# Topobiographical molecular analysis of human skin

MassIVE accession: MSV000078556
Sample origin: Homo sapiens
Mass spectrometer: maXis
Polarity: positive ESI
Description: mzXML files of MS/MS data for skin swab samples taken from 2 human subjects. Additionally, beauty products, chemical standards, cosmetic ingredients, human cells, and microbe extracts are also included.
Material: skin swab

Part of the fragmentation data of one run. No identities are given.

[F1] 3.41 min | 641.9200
Mass,norm. int.
640.3535,48
633.8760,49
633.3676,100
437.2397,30
305.1572,32
287.1452,30
217.1029,33
195.1241,36
177.1116,37
133.0862,58

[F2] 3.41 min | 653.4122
Mass,norm. int.
651.8987,43
651.3973,39
650.8988,100
650.3932,78
644.8640,35
644.3583,53
642.3869,44
641.8827,43
437.2362,31
133.0854,37

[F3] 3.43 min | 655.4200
Mass,norm. int.
653.8798,19
653.3757,69
652.8733,100
652.3463,18
645.3610,9
644.8612,17
644.3585,29
481.2643,9
177.1111,12
133.0872,26

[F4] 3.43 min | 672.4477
Mass,norm. int.
666.8807,25
666.3762,77
664.8955,29
664.3962,59
663.8981,100
655.3900,27
547.2746,29
393.2074,32
133.0858,82
111.0432,26

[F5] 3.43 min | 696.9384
Mass,norm. int.
695.4236,41
694.9235,77
694.4215,100
688.3882,30
685.9072,44
481.2625,32
353.1887,20
349.1855,35
331.1759,29
133.0864,28

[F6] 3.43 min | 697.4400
Mass,norm. int.
695.4218,69
694.9230,62
694.4215,100
688.8930,34
688.3797,31
686.4092,30
685.9046,43
437.2346,34
349.1796,36
133.0851,39

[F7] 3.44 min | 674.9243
Mass,norm. int.
673.4136,18
672.9127,83
672.4122,100
666.8771,23
666.3738,16
664.9005,12
664.3946,23
663.8966,36
177.1101,10
133.0855,30

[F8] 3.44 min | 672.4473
Mass,norm. int.
666.8768,54
666.3744,65
664.3997,43
663.8967,70
655.8833,29
481.2614,40
437.2357,31
349.1875,28
261.1321,27
133.0859,100

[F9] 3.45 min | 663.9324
Mass,norm. int.
661.8707,35
661.3965,33
655.8815,100
655.3843,67
521.2597,34
349.1765,75
327.2025,37
229.1464,32
195.1251,46
133.0848,70

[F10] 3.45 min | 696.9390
Mass,norm. int.
695.4279,50
694.9275,100
694.4241,91
690.8918,16
688.8820,22
688.3842,24
686.4080,21
685.9111,46
437.2352,26
133.0840,33

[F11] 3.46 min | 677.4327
Mass,norm. int.
675.8923,40
675.3866,55
674.8864,100
674.3555,32
666.3753,29
437.2353,15
349.1853,13
181.0464,13
177.1119,26
133.0856,47

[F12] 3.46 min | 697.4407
Mass,norm. int.
695.9236,13
695.4249,32
694.9243,69
694.4200,100
688.8904,13
688.3898,24
686.4121,21
685.9126,12
437.2346,16
133.0847,22

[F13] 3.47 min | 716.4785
Mass,norm. int.
710.8959,61
710.3956,50
707.9270,46
674.2416,42
525.2900,99
481.2586,57
343.1049,48
305.1608,60
133.0855,100
129.1027,52

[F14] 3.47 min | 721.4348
Mass,norm. int.
719.9165,23
719.4095,97
718.9076,100
718.3813,31
710.3923,26
673.2536,22
349.1818,20
343.1051,19
181.0501,33
133.0856,34

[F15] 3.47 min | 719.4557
Mass,norm. int.
717.4321,38
716.9320,100
716.4346,69
710.9023,24
481.2596,24
331.1526,18
199.0611,17
181.0478,42
133.0855,19
99.0422,18

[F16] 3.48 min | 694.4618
Mass,norm. int.
688.8909,33
688.3863,67
686.4104,56
685.9089,100
525.2872,41
481.2655,40
393.2047,55
331.1729,32
261.1288,36
133.0861,76

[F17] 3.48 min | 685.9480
Mass,norm. int.
678.4000,43
677.9044,47
677.3928,77
525.2934,45
393.2121,51
349.1814,40
327.2040,40
283.1714,100
177.1144,46
133.0855,55

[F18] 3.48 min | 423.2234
Mass,norm. int.
421.2360,16
421.1841,11
420.2192,26
296.1506,14
295.1427,20
241.1126,12
235.1012,12
224.0974,23
223.0931,100
207.0988,10

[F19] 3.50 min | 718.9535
Mass,norm. int.
717.4389,55
716.9366,100
716.4367,90
710.9008,13
710.4009,12
708.4254,9
707.9208,20
481.2621,8
305.1558,7
133.0853,22

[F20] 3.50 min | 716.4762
Mass,norm. int.
710.9009,69
710.3954,52
708.4229,86
707.9242,100
569.3130,41
525.2883,52
349.1758,44
261.1297,43
177.1104,45
133.0853,84

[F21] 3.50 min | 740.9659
Mass,norm. int.
739.4512,43
738.9532,48
738.4500,100
732.8925,13
730.4396,14
729.9335,16
661.3542,13
463.2529,14
331.1785,12
133.0847,40

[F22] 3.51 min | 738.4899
Mass,norm. int.
736.3898,43
730.9342,40
729.9421,61
437.2408,42
349.1814,74
327.1989,55
244.1296,39
239.1499,45
177.1139,48
133.0865,100

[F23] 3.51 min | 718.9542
Mass,norm. int.
717.4391,43
716.9358,86
716.4357,100
710.8998,12
710.4018,16
708.4264,23
707.9250,27
349.1837,15
181.0483,12
133.0871,20

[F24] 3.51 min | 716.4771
Mass,norm. int.
708.4327,63
707.9175,88
613.3362,57
525.2817,60
481.2596,75
437.2353,70
343.1020,91
261.1320,65
181.0487,100
133.0861,81

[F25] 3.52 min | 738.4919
Mass,norm. int.
732.4152,30
730.4345,32
729.9346,38
525.2916,37
393.2056,55
305.1602,23
283.1716,30
217.1000,24
177.1119,35
133.0856,100

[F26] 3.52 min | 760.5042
Mass,norm. int.
751.9461,70
481.2609,40
463.2460,42
437.2340,50
419.2216,35
349.1865,62
327.2026,37
315.1686,37
177.1141,68
133.0856,100

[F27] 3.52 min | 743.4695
Mass,norm. int.
741.9282,41
741.4273,72
740.9269,100
740.3968,15
739.9510,9
732.9122,7
732.4105,14
525.2876,8
261.1297,6
133.0864,15

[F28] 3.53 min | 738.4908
Mass,norm. int.
732.9139,27
732.4056,43
730.4355,39
729.9333,100
525.2947,34
481.2540,29
393.2107,42
305.1579,35
261.1278,29
133.0866,65

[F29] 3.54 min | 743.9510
Mass,norm. int.
742.4324,20
741.9247,48
741.4262,100
740.9240,94
740.3972,18
733.4095,9
569.3100,12
525.2865,9
393.2094,11
133.0857,17

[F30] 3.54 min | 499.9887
Mass,norm. int.
496.2753,58
495.9398,49
494.9546,27
494.2891,100
489.2798,21
488.9510,38
486.9581,45
481.2625,29
437.2367,22
393.2076,29

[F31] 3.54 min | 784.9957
Mass,norm. int.
783.4781,50
782.9789,56
782.4758,100
776.4425,24
774.4694,21
773.9613,21
525.2830,24
331.1840,19
133.0854,34
99.0442,17

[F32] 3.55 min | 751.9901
Mass,norm. int.
743.4368,47
697.3873,38
380.1909,31
216.1278,26
195.1215,27
177.1120,44
133.0859,100
131.0676,27
111.0433,33
100.0460,33

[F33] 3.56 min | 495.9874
Mass,norm. int.
494.2865,41
481.2777,56
371.2262,45
343.1985,29
283.1750,44
265.1620,33
239.1492,56
221.1388,42
177.1124,100
133.0856,79

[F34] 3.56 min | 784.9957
Mass,norm. int.
783.4845,26
783.2476,61
782.9788,89
782.4774,100
776.9683,13
774.4634,21
773.9789,16
437.2341,11
177.1127,17
133.0856,44

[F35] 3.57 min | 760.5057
Mass,norm. int.
752.4396,30
613.3443,28
481.2638,38
401.1597,51
371.2310,32
343.1046,78
265.1074,29
199.0593,34
181.0487,100
177.1134,31

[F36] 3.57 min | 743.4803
Mass,norm. int.
741.9240,46
741.4251,100
740.9255,85
602.3560,31
385.1574,26
243.1282,33
237.1146,28
195.1242,31
133.0860,53
123.0413,32

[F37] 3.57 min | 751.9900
Mass,norm. int.
749.0655,46
748.9186,52
684.0787,43
617.2731,62
481.2661,46
422.2745,43
393.2067,46
283.1657,46
221.1369,52
133.0843,100

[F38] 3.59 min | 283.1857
Mass,norm. int.
281.1377,14
225.1238,11
223.0895,12
191.1775,11
189.1258,46
147.0830,12
136.1229,9
133.0645,32
121.0637,12
107.0489,100

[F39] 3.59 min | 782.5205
Mass,norm. int.
774.4788,21
773.9656,21
570.3107,18
525.2837,26
481.2603,20
393.2138,20
349.1904,27
269.1411,19
177.1128,40
133.0851,100

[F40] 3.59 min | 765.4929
Mass,norm. int.
763.4425,100
762.9346,98
569.3175,43
463.2485,31
349.1986,52
325.1216,30
287.1413,30
181.0501,53
157.0813,32
133.0860,64

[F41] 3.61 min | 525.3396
Mass,norm. int.
523.6345,45
517.9589,35
415.2498,44
327.2020,49
305.1549,35
250.1407,34
239.1492,38
221.1378,33
177.1088,60
133.0874,100

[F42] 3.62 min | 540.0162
Mass,norm. int.
538.3091,100
536.6605,41
532.9686,30
525.9695,32
525.3002,35
416.2585,35
177.1100,43
157.0863,27
137.0599,36
133.0873,83

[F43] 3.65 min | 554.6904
Mass,norm. int.
552.9900,51
551.3290,39
547.9767,32
547.3112,45
503.3011,32
415.2554,29
371.2296,39
313.8570,40
177.1110,29
133.0861,100

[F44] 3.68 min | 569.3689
Mass,norm. int.
567.6619,91
567.3257,78
567.2796,64
566.0101,53
393.2171,45
265.1696,40
221.1377,49
211.0929,42
177.1114,38
133.0839,100

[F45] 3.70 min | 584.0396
Mass,norm. int.
582.3318,87
581.9883,53
581.5410,51
581.3616,95
580.6932,48
576.6665,47
554.9857,44
283.1751,43
177.1117,61
133.0863,100

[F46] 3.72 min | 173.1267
Mass,norm. int.
173.1239,6
171.0981,15
156.1100,15
155.1063,100
142.0619,7
137.0958,15
119.0853,21
109.1002,37
101.0588,10
95.0848,22

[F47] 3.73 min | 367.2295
Mass,norm. int.
365.1969,10
365.1354,100
271.1346,9
247.2438,7
196.1048,11
195.0990,64
192.0996,7
192.0693,7
129.0520,6
127.0743,6

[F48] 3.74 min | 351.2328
Mass,norm. int.
349.2604,37
349.1956,100
349.1663,43
343.6946,35
314.1564,34
282.0253,35
271.2032,34
241.0896,38
224.0438,37
197.0972,34

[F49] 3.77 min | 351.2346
Mass,norm. int.
349.1963,100
349.1632,18
342.1925,20
337.1579,18
293.1919,24
211.1344,34
193.1260,19
185.1344,22
182.0580,19
123.0784,19

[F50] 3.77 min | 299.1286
Mass,norm. int.
297.1456,70
274.9849,34
259.2531,29
258.2503,34
257.2480,100
151.1066,28
125.1386,34
119.0864,37
109.1032,30
109.0660,30

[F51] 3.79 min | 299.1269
Mass,norm. int.
297.1478,92
279.1361,67
275.2578,45
263.1570,30
258.2526,30
257.2474,100
238.0970,42
237.0909,63
223.0747,35
211.0667,63

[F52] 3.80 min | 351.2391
Mass,norm. int.
349.7064,59
349.1977,100
332.2149,78
315.2321,57
249.1125,57
215.1409,59
199.1400,54
137.0942,57
111.0830,57
105.0731,54

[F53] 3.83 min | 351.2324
Mass,norm. int.
349.1996,100
349.1558,32
327.1575,37
296.0893,26
291.1563,40
214.9631,27
209.0721,25
198.0446,29
175.1133,44
109.0993,25

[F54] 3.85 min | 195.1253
Mass,norm. int.
164.0816,29
158.0571,31
151.0504,33
137.0354,44
135.0487,26
126.9734,26
125.0342,47
123.0457,42
105.0331,100
91.0524,32

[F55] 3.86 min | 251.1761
Mass,norm. int.
233.1501,62
197.0162,42
193.0044,40
183.0949,46
177.0919,44
170.0204,40
135.0625,48
123.0418,42
121.1016,40
105.0312,100

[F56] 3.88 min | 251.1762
Mass,norm. int.
249.1458,100
234.1512,53
203.1382,37
195.1454,38
177.0922,60
153.0976,42
147.1155,37
145.0968,38
138.1320,37
105.0347,63

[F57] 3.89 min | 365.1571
Mass,norm. int.
318.1723,62
310.1905,68
297.0718,100
269.1737,76
219.9853,65
178.9994,57
173.0956,65
171.1006,62
136.1275,57
125.0585,70

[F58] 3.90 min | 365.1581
Mass,norm. int.
349.1454,80
293.1715,88
261.1453,84
257.1000,84
249.1953,80
182.0822,88
167.0627,88
161.0860,84
123.0833,76
103.0552,100

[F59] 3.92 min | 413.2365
Mass,norm. int.
411.1963,100
397.1837,57
371.9711,52
365.0973,55
299.1239,57
254.0647,52
219.0517,50
177.0993,55
147.1180,63
117.0730,70

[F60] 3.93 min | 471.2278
Mass,norm. int.
468.2609,10
313.0929,11
310.1476,28
309.1481,100
261.1093,16
207.0788,13
200.1343,9
179.0738,10
159.0810,15
102.0665,9
